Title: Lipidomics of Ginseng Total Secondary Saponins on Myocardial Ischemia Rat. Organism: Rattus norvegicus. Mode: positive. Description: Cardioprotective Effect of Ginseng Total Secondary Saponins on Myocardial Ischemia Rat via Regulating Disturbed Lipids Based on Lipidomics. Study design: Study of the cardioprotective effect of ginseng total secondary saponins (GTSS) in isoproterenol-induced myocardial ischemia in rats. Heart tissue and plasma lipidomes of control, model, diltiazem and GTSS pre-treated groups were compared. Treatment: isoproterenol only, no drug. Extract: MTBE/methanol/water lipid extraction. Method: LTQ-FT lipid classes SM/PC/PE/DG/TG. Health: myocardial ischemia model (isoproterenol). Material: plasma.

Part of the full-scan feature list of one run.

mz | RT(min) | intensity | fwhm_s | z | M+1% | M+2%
895.716 | 15.77 | 3.9e4 | 5 | - | - | -
880.744 | 15.79 | 9.2e4 | 13 | - | - | -
848.770 | 15.80 | 1.5e6 | 9 | 1 | 59 | 18
926.800 | 15.80 | 1.6e5 | 8 | - | - | -
874.820 | 15.80 | 4.4e4 | 8 | - | - | -
437.393 | 15.82 | 1.1e5 | 8 | 2 | 67 | -
874.785 | 15.85 | 4.9e6 | 9 | 1 | 64 | 20
951.810 | 15.85 | 8.9e4 | 6 | 1 | 65 | -
879.741 | 15.86 | 1.4e5 | 13 | - | - | -
875.928 | 15.86 | 2.8e4 | 7 | - | - | -
900.801 | 15.88 | 1.7e6 | 9 | 1 | 62 | 22
822.755 | 15.88 | 1.1e5 | 11 | - | - | -
874.832 | 15.88 | 6.3e4 | 8 | 1 | 44 | -
874.850 | 15.88 | 4.6e4 | 13 | - | - | -
668.634 | 15.89 | 1.1e5 | 7 | - | - | -
701.493 | 15.97 | 2.2e5 | 33 | 1 | 41 | -
926.817 | 15.98 | 4.8e5 | 16 | 1 | 64 | 20
932.776 | 15.98 | 2.9e4 | 6 | - | - | -
906.760 | 15.98 | 2.7e4 | 10 | - | - | -
952.833 | 16.00 | 1.4e5 | 13 | 1 | 65 | 27
872.771 | 16.03 | 2.1e4 | 17 | - | - | -
566.428 | 16.04 | 2.0e4 | 21 | - | - | -
758.569 | 16.04 | 1.7e4 | 17 | - | - | -
810.755 | 16.06 | 8.0e4 | 10 | 1 | 64 | -
890.807 | 16.06 | 3.1e4 | 10 | - | - | -
862.786 | 16.07 | 2.4e5 | 10 | 1 | 54 | 19
837.774 | 16.07 | 7.1e4 | 11 | 1 | 32 | -
914.817 | 16.07 | 5.8e4 | 10 | 1 | 63 | -
978.850 | 16.07 | 1.5e4 | 9 | - | - | -
900.761 | 16.09 | 1.2e4 | 5 | - | - | -
888.801 | 16.10 | 2.2e5 | 11 | 1 | 56 | -
926.776 | 16.10 | 1.5e4 | 8 | - | - | -
836.770 | 16.12 | 1.3e5 | 12 | - | - | -
867.741 | 16.12 | 1.9e4 | 9 | - | - | -
931.773 | 16.15 | 3.5e4 | 16 | - | - | -
810.601 | 16.17 | 1.4e4 | 6 | - | - | -
979.852 | 16.20 | 9.3e3 | 9 | - | - | -
873.775 | 16.24 | 8.9e3 | 11 | - | - | -
934.858 | 16.26 | 2.6e4 | 7 | - | - | -
588.410 | 16.26 | 2.3e4 | 21 | - | - | -
904.824 | 16.36 | 2.2e5 | 10 | 1 | 17 | -
876.764 | 16.36 | 6.5e4 | 9 | - | - | -
953.828 | 16.36 | 4.5e4 | 13 | - | - | -
923.747 | 16.36 | 3.4e4 | 5 | - | - | -
902.817 | 16.38 | 1.2e6 | 11 | - | - | -
850.786 | 16.38 | 6.4e5 | 10 | 1 | 56 | 17
928.833 | 16.38 | 2.6e5 | 11 | 1 | 61 | -
824.770 | 16.38 | 1.4e5 | 8 | 1 | 61 | -
881.757 | 16.38 | 1.1e5 | 12 | 1 | 54 | -
907.773 | 16.38 | 4.1e4 | 14 | 1 | 65 | -
438.902 | 16.39 | 4.3e4 | 9 | - | - | -
451.408 | 16.39 | 2.6e4 | 7 | - | - | -
876.801 | 16.42 | 2.7e6 | 9 | 1 | 55 | 17
927.812 | 16.42 | 1.3e5 | 9 | - | - | -
793.600 | 16.42 | 5.2e4 | 10 | - | - | -
903.821 | 16.44 | 7.4e5 | 11 | - | - | -
930.839 | 16.44 | 6.4e4 | 10 | - | - | -
438.400 | 16.44 | 6.1e4 | 9 | - | - | -
897.731 | 16.44 | 5.2e4 | 14 | 1 | 70 | -
877.768 | 16.44 | 4.4e4 | 9 | - | - | -
577.519 | 16.45 | 2.7e4 | 5 | - | - | -
954.849 | 16.53 | 4.3e4 | 27 | 1 | 64 | -
834.791 | 16.59 | 2.7e4 | 7 | 1 | 51 | -
886.823 | 16.59 | 1.3e4 | 9 | - | - | -
588.409 | 16.61 | 2.4e4 | 27 | - | - | -
860.807 | 16.62 | 2.7e4 | 8 | - | - | -
922.859 | 16.64 | 1.5e4 | 8 | - | - | -
922.787 | 16.65 | 7.8e3 | 14 | - | - | -
936.875 | 16.67 | 4.5e4 | 7 | 1 | 58 | -
956.855 | 16.67 | 7.6e3 | 8 | - | - | -
838.786 | 16.68 | 7.3e4 | 10 | 1 | 63 | 13
942.849 | 16.68 | 2.5e4 | 12 | 1 | 78 | -
896.772 | 16.68 | 1.2e4 | 10 | - | - | -
890.817 | 16.70 | 1.5e5 | 10 | 1 | 57 | 21
864.802 | 16.70 | 1.1e5 | 9 | 1 | 63 | 17
916.833 | 16.70 | 5.5e4 | 12 | 1 | 61 | -
981.867 | 16.71 | 1.1e4 | 9 | - | - | -
403.233 | 16.71 | 8.6e3 | 7 | - | - | -
980.864 | 16.79 | 1.1e4 | 18 | - | - | -
1006.881 | 16.79 | 1.0e4 | 6 | - | - | -
900.802 | 16.79 | 9.4e3 | 18 | - | - | -
403.233 | 16.84 | 7.4e3 | 9 | - | - | -
848.769 | 16.85 | 7.2e3 | 5 | - | - | -
848.807 | 16.87 | 1.1e4 | 6 | - | - | -
1079.948 | 16.90 | 1.2e4 | 7 | - | - | -
759.572 | 16.90 | 9.0e3 | 6 | - | - | -
425.214 | 16.92 | 1.2e4 | 13 | - | - | -
632.634 | 16.93 | 1.9e4 | 7 | - | - | -
912.874 | 16.93 | 1.7e4 | 7 | - | - | -
936.874 | 16.95 | 3.8e4 | 9 | 1 | 71 | -
782.570 | 16.95 | 8.7e3 | 10 | - | - | -
809.623 | 16.99 | 1.8e4 | 11 | - | - | -
930.849 | 17.01 | 2.0e5 | 13 | - | - | -
983.883 | 17.01 | 3.9e4 | 8 | - | - | -
854.808 | 17.01 | 2.6e4 | 11 | - | - | -
925.763 | 17.01 | 1.9e4 | 13 | - | - | -
904.793 | 17.01 | 1.6e4 | 8 | - | - | -
910.792 | 17.03 | 2.3e4 | 10 | - | - | -
899.747 | 17.03 | 1.8e4 | 8 | - | - | -
931.852 | 17.06 | 1.2e5 | 13 | 1 | 30 | -
935.804 | 17.06 | 1.3e4 | 11 | 1 | 76 | -
905.797 | 17.06 | 8.6e3 | 8 | - | - | -
878.817 | 17.07 | 4.7e5 | 10 | 1 | 63 | 17
904.833 | 17.07 | 4.5e5 | 12 | 1 | 63 | 19
852.801 | 17.07 | 1.5e5 | 10 | 1 | 57 | -
956.865 | 17.07 | 6.6e4 | 13 | 1 | 67 | 30
982.880 | 17.07 | 4.9e4 | 10 | - | - | -
909.788 | 17.07 | 3.2e4 | 13 | - | - | -
883.772 | 17.09 | 3.5e4 | 10 | 1 | 66 | -
815.582 | 17.09 | 2.8e4 | 9 | - | - | -
857.758 | 17.10 | 9.2e3 | 4 | - | - | -
681.518 | 17.10 | 7.5e3 | 4 | - | - | -
758.569 | 17.23 | 1.4e4 | 21 | - | - | -
681.518 | 17.24 | 7.9e3 | 13 | - | - | -
425.215 | 17.26 | 1.3e4 | 20 | - | - | -
875.789 | 17.26 | 1.1e4 | 9 | - | - | -
810.626 | 17.26 | 7.7e3 | 7 | - | - | -
862.822 | 17.27 | 4.0e4 | 9 | 1 | 58 | -
888.838 | 17.27 | 2.7e4 | 9 | 1 | 54 | -
836.806 | 17.27 | 1.4e4 | 8 | - | - | -
837.811 | 17.27 | 1.3e4 | 8 | - | - | -
877.805 | 17.29 | 8.4e3 | 10 | - | - | -
759.573 | 17.29 | 7.3e3 | 8 | - | - | -
914.855 | 17.32 | 1.1e4 | 6 | - | - | -
950.890 | 17.32 | 1.0e4 | 8 | - | - | -
786.601 | 17.34 | 1.3e4 | 22 | - | - | -
413.266 | 17.34 | 9.9e3 | 9 | - | - | -
898.786 | 17.34 | 8.6e3 | 9 | - | - | -
403.233 | 17.34 | 8.4e3 | 6 | - | - | -
866.817 | 17.37 | 3.2e4 | 11 | 1 | 73 | -
944.864 | 17.38 | 3.3e4 | 15 | 1 | 64 | 27
892.833 | 17.40 | 4.0e4 | 14 | 1 | 80 | 18
918.849 | 17.41 | 5.3e4 | 14 | 1 | 71 | 25
970.880 | 17.41 | 2.9e4 | 12 | 1 | 63 | -
983.883 | 17.48 | 1.1e4 | 9 | - | - | -
413.266 | 17.49 | 1.2e4 | 14 | - | - | -
1008.897 | 17.49 | 1.0e4 | 9 | - | - | -
888.874 | 17.60 | 1.6e4 | 9 | 1 | 51 | -
810.626 | 17.62 | 8.0e3 | 16 | - | - | -
1010.913 | 17.73 | 2.9e4 | 11 | - | - | -
911.805 | 17.73 | 1.2e4 | 8 | - | - | -
958.880 | 17.74 | 1.2e5 | 10 | 1 | 66 | 21
932.864 | 17.74 | 1.1e5 | 12 | 1 | 67 | 21
984.896 | 17.74 | 7.6e4 | 13 | 1 | 69 | 28
963.835 | 17.74 | 1.2e4 | 9 | - | - | -
937.819 | 17.74 | 1.1e4 | 12 | - | - | -
703.501 | 17.74 | 8.3e3 | 11 | - | - | -
906.849 | 17.76 | 1.2e5 | 10 | 1 | 58 | 20
880.833 | 17.76 | 8.5e4 | 9 | 1 | 56 | 18
1011.915 | 17.77 | 2.4e4 | 7 | 1 | 26 | -
917.873 | 18.01 | 1.1e4 | 8 | - | - | -
890.854 | 18.03 | 4.1e4 | 9 | 1 | 54 | 19
864.838 | 18.03 | 1.4e4 | 8 | 1 | 80 | -
875.790 | 18.04 | 8.3e3 | 3 | - | - | -
894.849 | 18.09 | 1.7e4 | 12 | - | - | -
916.869 | 18.09 | 1.6e4 | 12 | - | - | -
425.215 | 18.09 | 1.6e4 | 32 | - | - | -
946.880 | 18.14 | 4.7e4 | 13 | - | - | -
920.864 | 18.14 | 2.9e4 | 14 | 1 | 59 | -
973.899 | 18.14 | 2.1e4 | 12 | - | - | -
782.569 | 18.14 | 7.7e3 | 42 | - | - | -
895.851 | 18.15 | 1.3e4 | 8 | - | - | -
947.884 | 18.18 | 3.0e4 | 12 | 1 | 33 | -
984.896 | 18.18 | 9.9e3 | 10 | 1 | 79 | -
998.911 | 18.20 | 1.4e4 | 6 | - | - | -
972.896 | 18.21 | 3.1e4 | 13 | - | - | -
873.772 | 18.23 | 7.3e3 | 7 | - | - | -
986.911 | 18.47 | 7.8e4 | 13 | - | - | -
1013.931 | 18.47 | 2.2e4 | 15 | - | - | -
589.413 | 18.47 | 7.0e3 | 13 | - | - | -
934.880 | 18.50 | 4.5e4 | 14 | 1 | 71 | 19
908.864 | 18.51 | 2.6e4 | 12 | 1 | 85 | -
960.896 | 18.53 | 8.0e4 | 13 | 1 | 75 | 24
987.915 | 18.53 | 4.9e4 | 14 | 1 | 38 | -
1012.928 | 18.54 | 3.2e4 | 13 | - | - | -
1014.935 | 18.54 | 8.6e3 | 6 | - | - | -
425.215 | 18.58 | 1.4e4 | 10 | - | - | -
758.569 | 18.69 | 1.2e4 | 38 | - | - | -
787.603 | 18.70 | 7.0e3 | 23 | - | - | -
918.885 | 18.83 | 1.7e4 | 10 | 1 | 74 | -
866.853 | 18.83 | 7.9e3 | 9 | - | - | -
892.869 | 18.88 | 1.2e4 | 14 | 1 | 65 | -
974.911 | 18.92 | 2.5e4 | 12 | 1 | 71 | 39
948.896 | 18.92 | 2.4e4 | 13 | 1 | 74 | 25
922.880 | 18.94 | 2.4e4 | 10 | 1 | 53 | -
1000.927 | 18.94 | 1.2e4 | 16 | 1 | 76 | -
876.803 | 19.07 | 7.1e3 | 31 | - | - | -
1015.947 | 19.26 | 1.4e4 | 14 | - | - | -
988.927 | 19.29 | 4.6e4 | 13 | 1 | 69 | 30
425.215 | 19.29 | 1.7e4 | 47 | - | - | -
962.912 | 19.31 | 4.1e4 | 16 | - | - | -
1014.944 | 19.31 | 2.2e4 | 14 | - | - | -
964.919 | 19.31 | 9.2e3 | 10 | - | - | -
963.915 | 19.38 | 2.5e4 | 15 | - | - | -
936.896 | 19.38 | 2.1e4 | 13 | 1 | 66 | -
425.215 | 19.53 | 1.6e4 | 6 | - | - | -
977.930 | 19.72 | 8.8e3 | 14 | - | - | -
950.911 | 19.77 | 1.3e4 | 12 | 1 | 70 | -
976.927 | 19.77 | 1.3e4 | 11 | - | - | -
1002.943 | 19.77 | 8.0e3 | 10 | - | - | -
1017.962 | 20.12 | 9.6e3 | 15 | - | - | -
1042.976 | 20.15 | 8.9e3 | 8 | - | - | -
425.215 | 20.16 | 2.0e4 | 88 | - | - | -
965.931 | 20.16 | 9.2e3 | 12 | - | - | -
991.946 | 20.18 | 1.1e4 | 16 | - | - | -
794.602 | 20.18 | 7.5e3 | 12 | - | - | -
964.927 | 20.23 | 1.5e4 | 11 | - | - | -
1016.959 | 20.23 | 8.9e3 | 17 | - | - | -
990.943 | 20.26 | 1.7e4 | 17 | - | - | -
413.266 | 20.99 | 1.1e4 | 26 | - | - | -
874.786 | 21.62 | 7.2e3 | 64 | - | - | -
810.600 | 21.73 | 9.6e3 | 19 | - | - | -
810.626 | 22.11 | 8.2e3 | 12 | - | - | -
786.601 | 22.72 | 9.5e3 | 11 | - | - | -
425.215 | 23.18 | 2.4e4 | 131 | 1 | 22 | -
425.215 | 23.81 | 1.6e4 | 32 | - | - | -
